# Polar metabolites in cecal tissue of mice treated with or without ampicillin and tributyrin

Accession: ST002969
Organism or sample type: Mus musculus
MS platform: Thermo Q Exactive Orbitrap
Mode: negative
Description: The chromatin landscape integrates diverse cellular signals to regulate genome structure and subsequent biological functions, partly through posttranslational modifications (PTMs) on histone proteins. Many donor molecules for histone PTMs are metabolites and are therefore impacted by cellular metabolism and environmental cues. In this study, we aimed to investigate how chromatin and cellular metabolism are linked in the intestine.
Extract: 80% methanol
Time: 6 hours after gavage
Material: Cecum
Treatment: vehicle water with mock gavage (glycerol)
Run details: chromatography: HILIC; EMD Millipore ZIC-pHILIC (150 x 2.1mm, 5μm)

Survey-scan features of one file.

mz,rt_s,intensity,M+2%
351.184,172,6.3e4,-
241.145,172,6.1e4,-
257.103,172,6.0e4,-
341.197,172,6.0e4,-
203.129,172,5.8e4,-
140.072,172,5.7e4,-
99.082,172,5.7e4,-
183.066,172,5.6e4,-
111.009,172,5.5e4,-
241.085,172,5.5e4,-
202.054,172,5.4e4,-
233.103,172,5.2e4,-
78.959,172,5.2e4,-
159.008,172,5.1e4,-
197.082,172,4.9e4,-
283.155,172,4.8e4,-
437.268,172,4.4e4,-
97.066,172,4.3e4,-
269.139,172,4.3e4,-
125.061,172,4.3e4,-
139.077,172,4.0e4,-
127.040,172,3.6e4,-
79.957,172,3.5e4,-
181.087,172,3.5e4,-
141.056,172,3.4e4,-
223.109,172,3.3e4,-
317.161,172,2.9e4,-
239.092,172,2.9e4,-
144.103,172,2.8e4,-
692.451,172,3.0e5,-
522.357,172,2.9e5,-
502.294,172,2.8e5,-
497.167,172,2.8e5,-
520.377,172,2.8e5,-
512.299,172,2.8e5,-
548.409,172,2.8e5,-
593.334,172,2.7e5,-
450.263,172,2.7e5,-
636.389,172,2.6e5,-
554.311,172,2.6e5,-
633.365,172,2.6e5,-
565.286,172,2.6e5,-
492.346,172,2.3e5,-
468.250,172,2.3e5,-
606.342,172,2.1e5,-
586.316,172,2.1e5,-
650.405,172,2.1e5,-
552.293,172,2.0e5,-
496.304,172,2.0e5,-
643.290,172,2.0e5,-
501.322,172,1.9e5,-
634.370,172,1.9e5,-
621.306,172,1.9e5,-
622.373,172,1.8e5,-
596.320,172,1.8e5,-
503.300,172,1.8e5,-
445.296,172,1.7e5,-
495.273,172,1.7e5,-
459.251,172,1.7e5,-
492.310,172,1.6e5,-
562.316,172,1.5e5,-
598.374,172,1.5e5,-
649.313,172,1.5e5,-
473.329,172,1.4e5,-
647.380,172,1.4e5,-
563.268,172,1.4e5,-
551.303,172,1.4e5,-
449.327,172,1.4e5,-
552.310,172,1.3e5,-
457.236,172,1.3e5,-
548.264,172,1.3e5,-
518.324,172,1.3e5,-
650.368,172,1.3e5,-
550.315,172,1.2e5,-
578.346,172,1.2e5,-
461.267,172,1.2e5,-
622.337,172,1.2e5,-
664.384,172,1.2e5,-
592.326,172,1.1e5,-
608.321,172,1.1e5,-
552.368,172,1.1e5,-
447.312,172,1.1e5,-
552.331,172,1.1e5,-
647.297,172,1.1e5,-
636.352,172,9.3e4,-
474.261,172,9.1e4,-
499.307,172,9.0e4,-
449.291,172,8.8e4,-
482.120,172,8.7e4,-
489.322,172,8.5e4,-
451.247,172,7.9e4,-
567.300,172,7.8e4,-
532.268,172,6.6e4,-
450.298,172,5.9e4,-
205.108,174,1.5e5,-
91.022,174,1.3e5,-
127.001,174,1.3e5,-
257.139,174,1.2e5,-
201.077,174,1.1e5,-
61.008,174,1.0e5,-
